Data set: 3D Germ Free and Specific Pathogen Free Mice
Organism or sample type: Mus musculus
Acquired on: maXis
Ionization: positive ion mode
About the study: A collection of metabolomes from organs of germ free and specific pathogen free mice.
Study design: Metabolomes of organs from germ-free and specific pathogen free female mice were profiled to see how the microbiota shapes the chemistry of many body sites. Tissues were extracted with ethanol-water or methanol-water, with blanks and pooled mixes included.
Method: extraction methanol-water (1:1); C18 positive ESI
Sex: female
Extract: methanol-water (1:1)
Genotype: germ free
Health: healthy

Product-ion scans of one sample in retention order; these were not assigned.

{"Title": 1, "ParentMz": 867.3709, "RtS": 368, "peaks": {"115.9713": 15, "186.9007": 14, "192.0280": 11, "294.0913": 12, "365.1263": 11, "366.2781": 11, "393.3139": 15, "437.1878": 19, "438.1955": 30, "453.1670": 100, "453.2224": 13, "454.1673": 41, "455.1684": 21, "456.1812": 11, "539.1130": 12, "561.0430": 11, "717.4037": 17, "771.4249": 12}}

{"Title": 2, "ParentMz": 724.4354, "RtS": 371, "peaks": {"126.1672": 13, "137.0650": 12, "189.0153": 15, "437.1915": 100, "438.1950": 51, "439.1879": 25, "440.2048": 15, "440.2349": 16, "523.0383": 12, "523.2202": 14, "583.1552": 17, "588.2885": 15, "596.8970": 12, "601.0518": 14, "617.0640": 13, "648.1906": 13, "663.1807": 13, "680.3422": 12}}

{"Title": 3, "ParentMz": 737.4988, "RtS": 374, "peaks": {"99.0516": 10, "177.0631": 11, "184.0786": 15, "201.1323": 13, "203.0709": 11, "305.8268": 12, "308.1882": 11, "328.8470": 10, "422.0630": 10, "426.2470": 11, "437.1880": 19, "438.1866": 11, "469.1875": 11, "554.1331": 11, "565.1275": 11, "604.7858": 12, "699.2817": 14, "737.4968": 100}}

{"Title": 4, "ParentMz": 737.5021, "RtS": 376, "peaks": {"82.9545": 12, "120.0848": 8, "125.0001": 11, "172.9897": 9, "184.0753": 8, "290.9904": 9, "387.0156": 10, "415.1330": 9, "418.7739": 10, "419.1035": 9, "438.1944": 8, "439.1978": 9, "510.7505": 9, "601.9442": 8, "641.0845": 8, "647.0576": 8, "735.3345": 8, "737.5001": 100}}

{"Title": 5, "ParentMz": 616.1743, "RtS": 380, "peaks": {"140.0739": 13, "146.0146": 11, "229.1027": 12, "282.9223": 14, "296.3005": 13, "298.2678": 11, "307.1316": 11, "341.8894": 14, "355.1219": 11, "399.2687": 12, "414.1085": 13, "514.9185": 12, "555.1954": 14, "556.1795": 14, "557.1592": 59, "558.1531": 20, "558.1992": 22, "616.1764": 100}}

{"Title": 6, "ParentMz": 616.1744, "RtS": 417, "peaks": {"87.0497": 8, "133.0275": 10, "183.0000": 9, "266.1371": 9, "299.1510": 9, "306.2476": 8, "349.2393": 10, "555.1719": 9, "557.1625": 41, "558.1625": 15, "558.2211": 11, "559.1816": 14, "578.4269": 9, "601.0469": 8, "613.1815": 9, "614.1491": 9, "614.1917": 11, "616.1754": 100}}

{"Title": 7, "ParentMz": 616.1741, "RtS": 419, "peaks": {"170.8627": 7, "282.2841": 7, "284.9284": 7, "290.0176": 6, "320.2451": 6, "330.2070": 8, "448.9278": 6, "458.0118": 6, "459.2506": 6, "475.2126": 6, "498.1534": 7, "555.1857": 6, "557.1647": 17, "557.2365": 6, "558.1692": 20, "571.1917": 6, "614.1791": 12, "616.1724": 100}}

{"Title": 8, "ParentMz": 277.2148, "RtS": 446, "peaks": {"82.0861": 7, "93.0411": 6, "95.0554": 6, "105.0740": 6, "117.0742": 6, "121.0346": 21, "122.0576": 5, "128.0701": 6, "149.0269": 100, "149.0569": 4, "150.0319": 6, "151.0657": 5, "179.0880": 10, "191.0879": 10, "192.0938": 5, "205.1015": 5, "217.1045": 6, "241.1048": 5}}

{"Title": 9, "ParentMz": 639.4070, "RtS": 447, "peaks": {"184.0769": 14, "199.1440": 12, "262.0538": 12, "323.1403": 11, "331.1579": 11, "359.2168": 11, "361.3221": 11, "362.2333": 11, "363.2733": 13, "372.1597": 10, "477.3821": 11, "513.1923": 13, "527.0828": 12, "559.0805": 16, "583.2845": 12, "589.3204": 11, "601.3439": 18, "639.4051": 100}}

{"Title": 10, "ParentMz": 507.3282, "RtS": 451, "peaks": {"107.9738": 15, "132.0984": 12, "230.0940": 21, "261.1636": 10, "318.8741": 16, "325.2811": 11, "367.1688": 10, "381.1961": 11, "385.1801": 10, "389.2638": 10, "409.0721": 11, "446.1407": 9, "451.2440": 15, "463.2903": 11, "465.1963": 10, "504.2976": 11, "505.3143": 9, "507.3289": 100}}

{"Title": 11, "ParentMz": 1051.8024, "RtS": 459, "peaks": {"140.0556": 5, "142.9402": 6, "184.8902": 6, "206.9106": 5, "251.2061": 6, "371.8197": 5, "436.7611": 6, "498.2325": 5, "504.9684": 5, "508.2346": 6, "537.3916": 100, "538.3991": 46, "539.3931": 18, "636.8552": 5, "682.3677": 5, "693.2531": 5, "750.0278": 9, "771.4264": 5}}

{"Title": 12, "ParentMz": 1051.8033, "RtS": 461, "peaks": {"170.8579": 6, "265.8229": 6, "284.8821": 6, "325.2560": 5, "333.7317": 6, "385.1996": 5, "450.3745": 6, "512.8104": 6, "537.3926": 100, "537.5061": 5, "538.3937": 40, "539.4016": 17, "540.3915": 7, "626.9451": 6, "678.3687": 5, "800.8744": 6, "947.5219": 7, "969.3872": 6}}

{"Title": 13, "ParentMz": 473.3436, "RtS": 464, "peaks": {"164.9291": 10, "171.0008": 10, "186.9524": 14, "190.9992": 11, "246.8642": 11, "253.0046": 10, "253.0489": 11, "267.1143": 15, "273.2175": 10, "274.2700": 9, "290.8617": 9, "315.0803": 10, "337.2416": 9, "388.2056": 12, "413.1833": 10, "429.2939": 9, "430.2458": 9, "473.3425": 100}}

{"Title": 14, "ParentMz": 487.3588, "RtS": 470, "peaks": {"164.9291": 10, "176.0384": 10, "178.1334": 15, "179.1483": 10, "190.1211": 10, "191.1420": 12, "261.1796": 11, "291.8830": 10, "301.1210": 12, "303.0765": 10, "303.1007": 10, "304.2542": 11, "328.1591": 13, "343.2216": 11, "349.1763": 13, "408.2884": 12, "448.1961": 10, "487.3593": 100}}

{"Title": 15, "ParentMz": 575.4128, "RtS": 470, "peaks": {"97.1107": 16, "107.0545": 16, "142.9501": 13, "164.9316": 12, "243.2886": 17, "248.2089": 10, "278.9246": 11, "297.2395": 24, "333.2379": 13, "367.1801": 12, "385.2268": 11, "387.2348": 11, "397.9754": 21, "410.9477": 14, "531.3179": 12, "573.3183": 11, "573.3748": 11, "575.4156": 100}}

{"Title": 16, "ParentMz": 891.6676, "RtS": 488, "peaks": {"125.0067": 7, "184.0742": 7, "294.8925": 5, "306.7903": 5, "341.8932": 5, "352.2696": 6, "374.2219": 5, "377.2617": 10, "377.3015": 9, "378.0656": 5, "378.3000": 7, "395.3779": 6, "500.1630": 6, "537.3921": 100, "538.4003": 33, "539.4033": 25, "549.4397": 6, "693.1777": 6}}

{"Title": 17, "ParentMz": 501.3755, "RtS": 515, "peaks": {"127.0419": 11, "164.9675": 7, "183.1776": 7, "184.9791": 8, "188.0821": 9, "202.0385": 10, "219.1230": 11, "224.1270": 9, "258.0187": 10, "331.9947": 9, "385.1919": 10, "388.9816": 9, "420.0486": 8, "437.7663": 8, "443.1564": 8, "455.9944": 8, "499.3417": 8, "501.3736": 100}}

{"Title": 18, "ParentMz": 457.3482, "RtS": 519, "peaks": {"133.1031": 7, "139.8906": 7, "140.0740": 8, "145.1057": 6, "164.9238": 8, "236.9984": 11, "245.1398": 7, "279.2764": 8, "282.0371": 6, "293.1202": 10, "321.3349": 6, "335.2182": 7, "353.1133": 6, "357.2680": 6, "399.1736": 7, "399.2689": 6, "418.7289": 6, "457.3457": 100}}

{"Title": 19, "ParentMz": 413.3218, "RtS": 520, "peaks": {"95.0552": 13, "97.1087": 12, "124.9467": 16, "149.1416": 8, "173.0969": 10, "179.1508": 12, "197.0068": 9, "215.0197": 14, "265.2525": 8, "279.1901": 9, "296.1536": 9, "299.1269": 10, "312.1933": 11, "328.1805": 8, "353.2590": 9, "369.2397": 13, "410.3070": 9, "413.3222": 100}}

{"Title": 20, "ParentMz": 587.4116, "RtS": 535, "peaks": {"140.9743": 14, "157.0857": 14, "176.0412": 13, "200.2090": 14, "213.1499": 13, "241.1233": 13, "247.0862": 15, "251.1743": 12, "293.1718": 19, "319.2685": 11, "332.1252": 11, "444.9955": 12, "451.2359": 12, "453.5063": 14, "461.0940": 12, "471.3176": 12, "478.5348": 12, "587.4127": 100}}

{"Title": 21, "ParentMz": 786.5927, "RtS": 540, "peaks": {"136.0130": 8, "137.1443": 8, "148.9816": 8, "184.0751": 100, "184.1156": 8, "207.0732": 8, "272.1277": 8, "275.1298": 10, "333.2017": 12, "349.2655": 10, "400.7323": 9, "419.3153": 10, "423.8130": 10, "429.4091": 8, "540.8590": 8, "581.3377": 8, "617.1681": 9, "786.6025": 9}}

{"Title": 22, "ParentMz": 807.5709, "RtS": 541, "peaks": {"48.0547": 11, "167.1189": 12, "184.0752": 100, "184.0984": 13, "185.0708": 11, "185.0952": 14, "195.1448": 12, "312.0354": 15, "363.3961": 11, "392.2815": 12, "407.7302": 12, "421.2223": 11, "422.3327": 11, "507.1495": 12, "537.3973": 52, "538.3993": 24, "564.6552": 12, "749.4655": 13}}

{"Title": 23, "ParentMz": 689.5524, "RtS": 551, "peaks": {"87.0553": 18, "117.0926": 15, "125.0066": 14, "162.0544": 11, "174.1209": 13, "176.1411": 12, "184.0757": 100, "193.1505": 19, "203.1614": 13, "227.1213": 13, "286.8377": 11, "321.1922": 12, "366.1026": 11, "383.2185": 15, "405.3371": 11, "450.3275": 13, "491.0115": 13, "627.4271": 13}}

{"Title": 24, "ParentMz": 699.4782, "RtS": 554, "peaks": {"117.0949": 23, "167.1857": 16, "182.0680": 14, "184.0761": 100, "224.2012": 13, "279.1571": 13, "319.2149": 14, "340.7734": 13, "347.3068": 15, "396.9886": 15, "399.2971": 16, "515.3387": 15, "534.2821": 14, "537.3835": 18, "565.1609": 13, "661.8661": 14, "683.5229": 24, "699.4752": 35}}

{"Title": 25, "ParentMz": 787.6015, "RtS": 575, "peaks": {"63.9188": 6, "69.9066": 6, "95.0883": 5, "111.1192": 5, "131.0815": 6, "184.0761": 100, "184.1144": 6, "185.0773": 14, "277.0655": 6, "285.1271": 5, "385.2777": 6, "434.3542": 5, "547.6624": 5, "606.5652": 7, "645.6172": 10, "649.5124": 9, "770.5034": 6, "787.6089": 5}}

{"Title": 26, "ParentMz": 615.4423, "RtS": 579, "peaks": {"118.0893": 12, "240.8609": 10, "261.1476": 13, "285.8122": 14, "294.0367": 10, "301.1412": 14, "321.2497": 20, "340.1939": 12, "341.3058": 10, "361.1526": 11, "409.2370": 11, "449.3332": 12, "521.1721": 12, "524.0349": 12, "557.1544": 13, "571.4685": 10, "597.4125": 11, "615.4379": 100}}

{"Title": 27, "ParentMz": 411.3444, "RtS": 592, "peaks": {"45.9768": 11, "85.0365": 14, "85.0750": 14, "95.0943": 14, "97.0754": 13, "99.0516": 13, "99.9279": 14, "105.0832": 17, "106.8613": 12, "163.0784": 11, "172.0055": 12, "173.1022": 11, "220.2039": 11, "230.0094": 12, "231.0990": 12, "301.1402": 20, "365.3121": 12, "411.3445": 100}}

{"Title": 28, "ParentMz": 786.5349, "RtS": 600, "peaks": {"118.1020": 17, "123.1049": 16, "124.0938": 62, "153.0238": 19, "164.0162": 18, "184.0767": 100, "186.1268": 18, "200.1279": 20, "233.1701": 19, "271.2132": 19, "291.2175": 18, "447.1230": 20, "454.9541": 18, "605.5519": 21, "725.5237": 16, "782.5575": 31, "783.5637": 31, "786.5372": 39}}

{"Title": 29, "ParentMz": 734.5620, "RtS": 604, "peaks": {"87.0480": 13, "98.9884": 16, "184.0774": 100, "185.0790": 12, "205.1072": 11, "223.8116": 11, "233.1830": 11, "241.0122": 11, "303.1460": 15, "303.1875": 12, "316.2035": 11, "381.1763": 12, "392.2858": 11, "408.2727": 11, "443.3071": 12, "476.2718": 13, "551.3485": 13, "664.3083": 11}}

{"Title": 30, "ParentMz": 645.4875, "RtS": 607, "peaks": {"127.1559": 12, "146.9118": 12, "147.0878": 13, "175.1295": 12, "182.8975": 14, "184.9301": 11, "184.9760": 13, "208.1039": 12, "324.1738": 13, "336.8834": 14, "360.3064": 11, "362.2749": 13, "383.2391": 14, "422.2180": 15, "428.2231": 12, "589.4555": 15, "642.6049": 13, "645.4880": 100}}

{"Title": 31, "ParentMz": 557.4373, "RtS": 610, "peaks": {"87.0519": 12, "121.0670": 11, "127.1068": 14, "139.1160": 12, "163.0557": 12, "184.8980": 22, "249.1369": 13, "251.1206": 10, "261.1797": 11, "273.1026": 12, "282.8192": 10, "343.0156": 11, "355.0626": 12, "421.1655": 11, "423.8377": 12, "515.3013": 19, "555.4462": 10, "557.4375": 100}}

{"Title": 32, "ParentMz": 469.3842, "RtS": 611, "peaks": {"83.1028": 6, "148.9399": 7, "149.1316": 7, "163.9074": 6, "178.0135": 8, "184.8973": 6, "230.2592": 6, "241.0329": 8, "286.8204": 8, "296.1632": 9, "307.0196": 7, "345.2011": 7, "365.3303": 7, "383.2151": 7, "395.3495": 6, "464.4962": 7, "467.0274": 7, "469.3831": 100}}

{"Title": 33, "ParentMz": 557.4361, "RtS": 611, "peaks": {"73.0042": 10, "109.1103": 11, "113.1013": 10, "131.0925": 9, "161.1343": 10, "177.1315": 11, "191.0343": 15, "235.1441": 10, "251.1198": 10, "286.1945": 10, "293.2864": 9, "295.1447": 9, "342.7687": 18, "349.3165": 11, "513.3401": 9, "536.3687": 10, "554.3752": 9, "557.4331": 100}}

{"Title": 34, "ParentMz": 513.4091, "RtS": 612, "peaks": {"86.1045": 9, "88.0538": 10, "184.9810": 10, "198.9053": 9, "256.2672": 13, "273.0852": 9, "274.2789": 9, "284.8140": 9, "289.0228": 10, "333.2768": 10, "336.8005": 9, "344.8317": 9, "345.2010": 9, "371.1625": 10, "403.3536": 10, "408.7974": 10, "434.3898": 10, "513.4119": 100}}

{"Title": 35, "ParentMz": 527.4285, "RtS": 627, "peaks": {"133.0944": 12, "139.0764": 10, "189.0733": 11, "190.9028": 12, "215.1253": 13, "221.0875": 10, "268.8233": 9, "286.9330": 10, "342.9942": 10, "345.1587": 12, "357.1586": 9, "359.1352": 9, "360.2323": 10, "478.3181": 11, "483.4138": 15, "485.0060": 12, "525.4357": 13, "527.4297": 100}}

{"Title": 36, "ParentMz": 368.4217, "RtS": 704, "peaks": {"90.9833": 14, "107.9690": 12, "123.0492": 16, "134.0213": 12, "134.9341": 15, "160.0305": 13, "161.0960": 13, "185.8927": 13, "205.1969": 14, "219.0068": 15, "244.1623": 12, "294.1303": 13, "301.1709": 14, "316.1801": 16, "324.3193": 26, "363.3447": 13, "366.2643": 18, "368.4238": 100}}

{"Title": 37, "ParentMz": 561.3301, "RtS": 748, "peaks": {"132.9945": 15, "149.0122": 15, "164.9409": 12, "200.8639": 13, "218.9279": 12, "221.0182": 12, "240.1357": 15, "273.1512": 14, "301.1447": 22, "310.3096": 12, "428.1785": 15, "477.9088": 13, "499.3997": 12, "513.4143": 12, "515.3234": 16, "559.3872": 100, "559.5200": 53, "561.3276": 39}}

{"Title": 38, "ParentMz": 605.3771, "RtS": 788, "peaks": {"148.9961": 13, "174.0554": 13, "207.1560": 14, "216.9223": 12, "282.3158": 21, "286.3196": 12, "298.9688": 12, "371.1635": 22, "371.2899": 12, "373.0924": 12, "515.3655": 12, "537.3917": 100, "538.3421": 12, "538.3984": 38, "541.3904": 13, "563.4795": 12, "603.3323": 12, "603.4039": 25}}

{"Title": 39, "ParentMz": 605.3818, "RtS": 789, "peaks": {"112.0957": 11, "124.0949": 12, "161.1628": 12, "202.1008": 10, "216.9176": 9, "258.1753": 11, "258.9265": 9, "275.1400": 9, "282.3182": 29, "296.2089": 11, "297.0991": 10, "345.2025": 9, "480.9863": 9, "520.6191": 12, "537.3917": 100, "538.3984": 60, "539.3977": 26, "603.4048": 30}}

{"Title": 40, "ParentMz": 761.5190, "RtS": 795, "peaks": {"99.1228": 10, "124.0415": 16, "184.0758": 72, "185.0795": 10, "227.9640": 9, "242.2809": 11, "247.1181": 100, "248.1186": 13, "249.1276": 8, "249.1582": 9, "283.2570": 9, "537.3941": 20, "538.3976": 17, "540.3920": 9, "586.4098": 9, "623.4902": 8, "757.3770": 8, "758.6285": 8}}

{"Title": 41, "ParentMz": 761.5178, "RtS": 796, "peaks": {"124.0413": 40, "125.0002": 20, "184.0761": 74, "186.0594": 12, "216.9247": 12, "242.2806": 24, "246.7488": 12, "247.1165": 100, "264.0920": 13, "311.0786": 11, "339.2928": 12, "368.0075": 12, "414.7083": 12, "495.9804": 13, "496.4188": 12, "537.3911": 53, "537.4899": 12, "538.3784": 18}}

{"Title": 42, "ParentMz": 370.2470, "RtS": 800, "peaks": {"99.9161": 14, "107.0682": 11, "117.1108": 16, "121.1109": 13, "124.0931": 100, "125.0946": 10, "135.1221": 12, "142.8807": 11, "148.0929": 19, "149.1065": 12, "165.1182": 12, "230.1415": 18, "268.2663": 15, "269.2719": 10, "271.1643": 10, "288.8383": 11, "324.3233": 17, "334.0663": 10}}
